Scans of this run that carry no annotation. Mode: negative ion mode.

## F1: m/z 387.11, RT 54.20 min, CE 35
strong (>30%): 369.25 343.30 341.15
medium (5-30%): 368.23 351.25 327.27 325.21 315.14
weak (<5%): 367.58 356.82 291.16 255.37 179.01 161.10

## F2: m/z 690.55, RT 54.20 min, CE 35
strong (>30%): 673.33 647.36
medium (5-30%): 672.26 646.33 631.44 603.28 602.32 528.19 509.12 491.36 452.31 437.17 409.32 393.19

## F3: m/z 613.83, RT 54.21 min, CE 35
strong (>30%): 596.35 595.40 594.46 569.50 499.17 478.27 452.39 451.57
medium (5-30%): 592.27 559.40 517.29 341.21 332.17 203.13

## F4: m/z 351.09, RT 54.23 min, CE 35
strong (>30%): 305.03
medium (5-30%): 333.26 307.08 173.10
weak (<5%): 323.13 321.50 143.09

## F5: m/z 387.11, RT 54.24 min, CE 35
strong (>30%): 369.30 341.15
medium (5-30%): 368.58 351.22 343.25 342.11 325.30 291.12 281.09 217.14
weak (<5%): 331.62 327.25 299.27 271.12

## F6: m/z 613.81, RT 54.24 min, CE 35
strong (>30%): 596.04 595.05 569.23 551.46 518.33 478.38 452.42 380.99 377.14
medium (5-30%): 494.07 450.55 412.87 395.41 327.21

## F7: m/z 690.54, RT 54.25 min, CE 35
strong (>30%): 673.26 647.38 603.18 437.25
medium (5-30%): 672.19 646.77 644.25 599.60 528.24 509.15 492.25 491.49 452.30 393.06

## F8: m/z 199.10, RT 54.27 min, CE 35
strong (>30%): 155.04
medium (5-30%): 181.10 137.03

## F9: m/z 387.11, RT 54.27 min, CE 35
strong (>30%): 369.33 343.16 341.05
medium (5-30%): 371.41 370.30 368.44 325.19 281.27 219.07
weak (<5%): 359.12 351.14 344.03 333.39 157.04

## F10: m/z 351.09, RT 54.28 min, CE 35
strong (>30%): 305.05
medium (5-30%): 333.09 323.26 173.07
weak (<5%): 309.21 307.26 275.05 178.93

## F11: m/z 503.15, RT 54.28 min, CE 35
strong (>30%): 485.33 484.18 459.32 458.44 457.45 417.83 349.12 341.14 337.82 323.16 319.39 221.19 179.03
medium (5-30%): 440.40

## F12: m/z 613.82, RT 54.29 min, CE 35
strong (>30%): 596.14 595.30 569.32 567.30 478.46 450.77 358.41
medium (5-30%): 553.49 551.38 539.51 532.79 517.17 467.26 452.07

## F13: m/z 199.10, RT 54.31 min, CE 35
strong (>30%): 155.02
medium (5-30%): 180.99 137.02

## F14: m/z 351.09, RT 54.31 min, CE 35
strong (>30%): 305.10
medium (5-30%): 333.32 323.22 173.07
weak (<5%): 332.55 321.06 307.26 291.03 288.96 287.20 283.09 179.00 142.93

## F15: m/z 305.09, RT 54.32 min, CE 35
strong (>30%): 287.17 286.34 143.00
medium (5-30%): 276.83 275.10 268.57 261.08 215.04 197.10 166.88 161.05 125.04 112.78 100.96

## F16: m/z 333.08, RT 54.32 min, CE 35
strong (>30%): 315.19 287.10
medium (5-30%): 314.42 302.98 297.22 289.24 271.23 236.97 235.17
weak (<5%): 313.33 305.12 291.10 272.53 161.05

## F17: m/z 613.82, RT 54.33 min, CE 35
strong (>30%): 595.83 569.35 567.14 554.33 517.19 478.21 468.50 452.25 431.20 413.19 408.58 358.29 357.31 271.22

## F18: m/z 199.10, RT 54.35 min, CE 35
strong (>30%): 155.03
medium (5-30%): 181.12 137.12

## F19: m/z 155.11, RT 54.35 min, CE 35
strong (>30%): 137.01
medium (5-30%): 126.93 83.00 58.89
weak (<5%): 139.30 99.13 70.82

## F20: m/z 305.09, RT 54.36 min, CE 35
strong (>30%): 287.13 286.22 143.00
medium (5-30%): 275.25 269.27 261.18 258.98 245.17 215.07 160.88 126.93 125.04 113.06 100.97

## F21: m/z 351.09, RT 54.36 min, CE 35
strong (>30%): 305.12
medium (5-30%): 333.26 323.13 307.12 172.99
weak (<5%): 319.21 287.06 283.20 275.16 263.11 178.89 113.02

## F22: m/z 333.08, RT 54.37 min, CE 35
strong (>30%): 315.18 287.06
medium (5-30%): 314.25 271.25 154.90
weak (<5%): 313.10 294.65 291.26 289.23 273.31 238.95 208.89 176.96 160.93

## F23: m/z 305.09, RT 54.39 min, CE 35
strong (>30%): 287.19 286.37 215.06 142.94
medium (5-30%): 261.13 259.15 245.19 217.15 197.07 178.87 160.97 124.90 112.94 96.91

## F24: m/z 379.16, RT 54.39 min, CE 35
strong (>30%): 360.74 333.15 321.33 259.20 221.18 199.06
medium (5-30%): 345.40 335.40 324.91 319.12 315.27 312.25 161.13 152.95

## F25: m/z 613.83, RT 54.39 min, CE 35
strong (>30%): 595.09 567.17 551.53 478.27 452.35
medium (5-30%): 596.15 570.05 569.36 568.46 517.59 485.59 421.11 413.41 288.57

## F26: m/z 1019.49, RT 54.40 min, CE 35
strong (>30%): 989.44 973.48 895.61
medium (5-30%): 1002.78 942.82 938.74 935.50 929.03 869.57 851.39 835.14 735.25 702.02 412.03

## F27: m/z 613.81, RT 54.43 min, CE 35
strong (>30%): 595.37 569.63 567.43 554.29 517.29 492.98 478.25 477.51 452.24 451.28 433.93 413.15 401.09 316.29

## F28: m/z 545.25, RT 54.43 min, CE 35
strong (>30%): 501.30 483.35 439.44
medium (5-30%): 527.50 473.39 457.44
weak (<5%): 526.70 525.27 509.28 499.58 455.22 449.21 383.21 159.05

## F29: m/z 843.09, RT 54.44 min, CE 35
strong (>30%): 824.25 810.54 798.81 796.56 746.38 728.38 663.35 661.31 650.48 585.39 567.26 517.22
medium (5-30%): 799.58 533.14

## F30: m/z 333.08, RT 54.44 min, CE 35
strong (>30%): 287.11
medium (5-30%): 315.08 313.16 297.21 289.18 237.09 155.03 136.94
weak (<5%): 314.10 305.36 271.16 218.83 208.85 160.84

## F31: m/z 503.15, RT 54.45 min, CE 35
strong (>30%): 485.28 483.41 459.42 458.29 457.30 407.33 341.09 323.23
medium (5-30%): 484.31 413.02 397.31 338.27 178.82 161.04

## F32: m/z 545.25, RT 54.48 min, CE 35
strong (>30%): 501.37 483.40 439.35
medium (5-30%): 527.19 473.44 457.32
weak (<5%): 508.59 455.26

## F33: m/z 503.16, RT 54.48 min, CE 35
strong (>30%): 485.22 459.23 458.48 443.12 413.25 341.31 323.25 161.14
medium (5-30%): 484.20 483.45 457.19 454.89 438.31 178.83

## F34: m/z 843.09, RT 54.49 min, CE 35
strong (>30%): 825.34 824.34 806.57 796.71 781.98 752.67 664.84 512.18 473.79 409.17
medium (5-30%): 799.54 684.98 650.83 341.10

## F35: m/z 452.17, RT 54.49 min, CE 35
strong (>30%): 408.28
weak (<5%): 390.32

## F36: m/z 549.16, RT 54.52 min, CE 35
strong (>30%): 503.23
medium (5-30%): 531.25 504.61 489.45 453.27 427.11 425.23 395.16 369.35
weak (<5%): 513.00 487.36 459.40 415.58 325.57

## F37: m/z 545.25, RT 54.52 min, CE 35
strong (>30%): 501.50 483.43 439.42
medium (5-30%): 500.77 473.40 457.39
weak (<5%): 527.40

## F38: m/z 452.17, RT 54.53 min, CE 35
strong (>30%): 408.25

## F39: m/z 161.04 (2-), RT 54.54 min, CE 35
strong (>30%): 142.99 130.96 112.98 100.95
medium (5-30%): 133.01 116.92 98.79 97.00 88.86 84.76 82.99 72.81 70.91 58.88

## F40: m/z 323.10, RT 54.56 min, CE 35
strong (>30%): 305.13 233.03 160.98 112.99
medium (5-30%): 293.12 279.16 277.12 275.12 235.04 221.10 203.06 178.87 143.05 100.96

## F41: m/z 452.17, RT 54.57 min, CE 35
strong (>30%): 408.26

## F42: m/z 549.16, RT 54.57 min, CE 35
strong (>30%): 503.30
medium (5-30%): 531.23 530.31 517.17 510.66 504.31 453.09 425.23 386.48 369.38 363.17
weak (<5%): 532.05 465.10 458.37

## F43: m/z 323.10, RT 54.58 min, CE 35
strong (>30%): 306.01 280.09 235.61 234.07 233.05 161.98 160.99
medium (5-30%): 277.97 221.99 183.08 179.09 114.01 101.95 100.91

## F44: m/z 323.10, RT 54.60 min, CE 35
strong (>30%): 305.20 233.06 160.98
medium (5-30%): 293.07 279.27 277.02 235.18 221.15 202.99 179.05 143.08 118.92 112.96 100.90

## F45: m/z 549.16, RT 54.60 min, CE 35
strong (>30%): 503.28
medium (5-30%): 534.47 530.88 505.39 504.35 500.61 489.36 453.12
weak (<5%): 513.30 486.43 475.11 423.29 407.26 363.04

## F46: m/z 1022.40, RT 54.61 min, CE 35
strong (>30%): 1016.55 1008.25 999.89 985.41 975.41 860.17 816.73 796.29 741.28 724.06 722.51 602.22
medium (5-30%): 968.36 426.57

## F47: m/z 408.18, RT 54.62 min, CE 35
strong (>30%): 390.20 364.23 268.10 198.16
medium (5-30%): 393.22 346.24 242.09 224.25
weak (<5%): 365.53 349.36 312.01 304.04 182.15 165.13

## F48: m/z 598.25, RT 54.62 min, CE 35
strong (>30%): 478.29 462.36
medium (5-30%): 452.23 436.39 358.32
weak (<5%): 581.27 551.89 502.16 479.29 375.64 342.27 316.29

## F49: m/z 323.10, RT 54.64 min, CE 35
strong (>30%): 305.18 233.08 160.95
medium (5-30%): 279.19 277.17 235.07 221.07 203.05 178.92 142.90 130.95 125.00 112.99 100.97

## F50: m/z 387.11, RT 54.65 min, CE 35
strong (>30%): 341.21
medium (5-30%): 369.19 368.36 351.38 343.20 340.56
weak (<5%): 370.67 367.32 345.30 322.92 301.24 293.23 291.02 160.82

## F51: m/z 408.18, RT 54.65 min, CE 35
strong (>30%): 390.29 364.30 268.12 198.11
medium (5-30%): 393.30 346.29 312.02 241.95 224.22 165.11
weak (<5%): 362.17 349.36 250.06 212.05

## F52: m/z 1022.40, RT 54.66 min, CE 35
strong (>30%): 999.91 982.75 978.54 782.04 704.48
medium (5-30%): 1005.89 1004.87 986.29 977.89 975.67 920.94 878.64 859.47 651.62

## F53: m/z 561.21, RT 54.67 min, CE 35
strong (>30%): 423.23
medium (5-30%): 405.13 397.32 181.11
weak (<5%): 543.34 516.32 515.12 379.21 339.22 259.08

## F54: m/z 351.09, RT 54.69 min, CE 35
strong (>30%): 305.06
medium (5-30%): 333.20 323.20 307.24 173.07 142.93
weak (<5%): 283.18 275.25 203.08

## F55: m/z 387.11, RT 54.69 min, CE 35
strong (>30%): 369.16 341.09
medium (5-30%): 351.22 343.32 325.35 290.99
weak (<5%): 377.95 359.18 357.23 356.54 339.04 328.22 269.08 179.05

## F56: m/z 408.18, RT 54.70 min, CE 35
strong (>30%): 390.24 364.35 268.08 198.08
medium (5-30%): 393.15 346.39 311.88 242.01 224.21 165.13
weak (<5%): 389.57 363.17 313.09 208.12

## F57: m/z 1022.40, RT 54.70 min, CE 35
strong (>30%): 941.23 926.47 856.33 812.57 628.68 622.59 598.41 526.13 430.65 301.19
medium (5-30%): 937.85 904.88

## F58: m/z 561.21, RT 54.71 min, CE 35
strong (>30%): 423.32 397.29
medium (5-30%): 543.24 405.26 181.07
weak (<5%): 516.58 502.34 465.06 403.61 395.19 289.10 258.97

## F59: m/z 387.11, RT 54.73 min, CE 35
strong (>30%): 369.21 341.11
medium (5-30%): 368.28 343.20
weak (<5%): 372.27 370.00 342.21 326.95 325.45 323.04 309.27 291.06 178.95 174.74

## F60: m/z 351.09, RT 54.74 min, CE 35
strong (>30%): 305.13
medium (5-30%): 333.18 323.33 173.14
weak (<5%): 307.31 306.30 291.10 289.06 287.14 265.34 257.20 179.03 143.08

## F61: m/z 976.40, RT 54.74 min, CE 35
strong (>30%): 546.35
medium (5-30%): 948.46 768.38 605.50 455.31
weak (<5%): 958.09 913.54 880.85 854.32 796.17 520.18 429.32 404.12

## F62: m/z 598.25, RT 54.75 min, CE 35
strong (>30%): 478.37 462.27
medium (5-30%): 553.78 452.37 436.30 358.20 316.26
weak (<5%): 581.49 580.39 562.09 479.39 342.23

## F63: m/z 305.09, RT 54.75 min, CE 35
strong (>30%): 287.19 286.51 143.03
medium (5-30%): 275.24 269.15 261.23 227.05 197.03 179.01 161.01 127.01 124.95 112.96 100.91

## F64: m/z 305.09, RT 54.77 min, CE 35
strong (>30%): 287.27 143.01
medium (5-30%): 286.26 261.05 259.03 245.03 243.29 231.06 215.02 178.99 161.08 126.94 124.95 112.95

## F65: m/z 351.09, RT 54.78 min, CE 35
strong (>30%): 305.12
medium (5-30%): 333.28 323.19 172.99
weak (<5%): 307.11 275.02 271.07

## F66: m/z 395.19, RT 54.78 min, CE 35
strong (>30%): 377.19 349.02 299.06 187.08
medium (5-30%): 395.06 365.40 351.28 333.20 320.83 305.07 303.37 300.08 261.32 257.24

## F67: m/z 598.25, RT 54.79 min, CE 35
strong (>30%): 478.34 462.29
medium (5-30%): 452.29 436.37 358.21 342.24
weak (<5%): 502.28 437.21 339.15 332.45 316.29

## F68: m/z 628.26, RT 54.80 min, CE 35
strong (>30%): 508.39 492.28 478.34
medium (5-30%): 482.39 466.16 372.20 358.24
weak (<5%): 584.22 582.06 569.49 451.99 426.36 346.28 342.29

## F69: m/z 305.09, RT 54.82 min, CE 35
strong (>30%): 287.10 286.27 261.07 227.20 179.08 161.05 142.97 125.01
medium (5-30%): 275.09 259.15 245.12 215.05 197.00 112.98

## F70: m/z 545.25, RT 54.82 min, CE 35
strong (>30%): 502.43 440.38
medium (5-30%): 501.36 484.38 483.32 474.36 458.45 439.37
weak (<5%): 528.41 527.57 473.40 457.38

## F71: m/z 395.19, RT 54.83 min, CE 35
strong (>30%): 299.08
medium (5-30%): 377.35 366.94 365.36 359.18 351.18 349.12 335.20 330.97 323.08 303.31 259.16 215.09 187.27

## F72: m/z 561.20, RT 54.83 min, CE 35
strong (>30%): 423.22 397.27
medium (5-30%): 544.22 543.24 533.41 524.98 516.99 500.36 489.30 456.61 453.09 393.29 369.26 181.21

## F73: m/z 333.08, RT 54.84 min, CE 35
strong (>30%): 315.18 287.07
medium (5-30%): 289.08 271.14 152.97 137.00
weak (<5%): 297.58 291.10 275.09 245.24 209.14 177.12 171.13 160.99

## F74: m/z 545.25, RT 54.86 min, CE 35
strong (>30%): 501.39 439.30
medium (5-30%): 483.38 473.40 457.41
weak (<5%): 527.22

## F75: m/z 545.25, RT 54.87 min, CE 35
strong (>30%): 502.36 501.36 440.34 439.31
medium (5-30%): 484.30 483.31 474.44 473.45 458.25 457.40
weak (<5%): 528.16 404.20

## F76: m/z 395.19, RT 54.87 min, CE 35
strong (>30%): 298.99
medium (5-30%): 377.23 367.05 365.31 359.28 351.13 349.11 333.27 331.30 327.34 315.32 187.16
weak (<5%): 357.36 215.11

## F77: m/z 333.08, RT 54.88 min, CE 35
strong (>30%): 315.20 287.11
medium (5-30%): 297.33 289.23 208.99 136.95
weak (<5%): 305.03 271.41 245.26 237.08 160.94 155.04 153.02 125.02

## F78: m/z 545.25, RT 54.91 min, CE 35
strong (>30%): 501.33 439.39
medium (5-30%): 483.32 473.43 457.33
weak (<5%): 527.29

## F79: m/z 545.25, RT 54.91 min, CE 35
strong (>30%): 502.44 501.33 440.35
medium (5-30%): 484.36 483.33 474.34 458.43 457.55 439.30
weak (<5%): 528.44 473.27

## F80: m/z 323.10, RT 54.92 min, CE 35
strong (>30%): 306.26 280.15 234.05 161.97 161.04
medium (5-30%): 278.12 266.23 236.17 233.15 222.12 142.99 113.96 113.01 100.98

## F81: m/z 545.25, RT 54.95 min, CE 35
strong (>30%): 501.36 439.36
medium (5-30%): 483.39 473.36 457.47

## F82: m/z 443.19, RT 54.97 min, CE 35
strong (>30%): 263.13
medium (5-30%): 399.11 397.37 385.20 383.14 178.99
weak (<5%): 425.38 407.26 400.22 395.43 353.14 347.45 271.07 259.09

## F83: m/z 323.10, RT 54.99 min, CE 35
strong (>30%): 305.14 232.99 160.93 112.97
medium (5-30%): 279.21 277.14 263.08 235.16 220.97 203.03 179.02 142.92 130.82 100.88

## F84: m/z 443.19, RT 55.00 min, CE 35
strong (>30%): 263.17
medium (5-30%): 425.10 399.31 397.15 347.11 178.97
weak (<5%): 383.09 352.82 327.01 310.98 259.37 143.00

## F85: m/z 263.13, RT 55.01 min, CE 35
strong (>30%): 220.15 219.14 202.22
medium (5-30%): 246.13 245.13 205.18 204.07 201.15 153.13 152.06
weak (<5%): 154.12

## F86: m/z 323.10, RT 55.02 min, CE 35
strong (>30%): 305.19 233.06 160.98 112.93
medium (5-30%): 277.08 235.11 221.08 203.07 178.92 143.00 130.88 125.04 118.96 100.94

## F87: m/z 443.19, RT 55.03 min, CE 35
strong (>30%): 263.10
medium (5-30%): 178.98
weak (<5%): 425.36 424.61 423.23 407.06 399.32 397.18 383.03 354.83 353.13 219.21 160.86

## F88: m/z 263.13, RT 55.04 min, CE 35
strong (>30%): 220.15 219.16 202.20
medium (5-30%): 246.23 245.14 205.17 204.08 201.17 153.10 152.01
weak (<5%): 154.11

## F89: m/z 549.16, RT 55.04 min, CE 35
strong (>30%): 503.14
medium (5-30%): 531.39 519.40 504.30 487.34 453.29 424.56 285.06 263.04
weak (<5%): 486.57 442.26 399.18 393.42 382.80

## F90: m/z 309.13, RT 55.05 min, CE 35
strong (>30%): 263.19
medium (5-30%): 291.10 265.23 249.10

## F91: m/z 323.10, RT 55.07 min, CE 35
strong (>30%): 305.13 232.98 160.92
medium (5-30%): 293.11 277.06 275.13 235.10 221.09 203.00 179.00 142.91 118.89 112.94 100.95

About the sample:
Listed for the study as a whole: food metagenome, blank sample
Instrument: LTQ-FT (Thermo Fisher Scientific)
Sample: organism: food metagenome; food: Honey
Study: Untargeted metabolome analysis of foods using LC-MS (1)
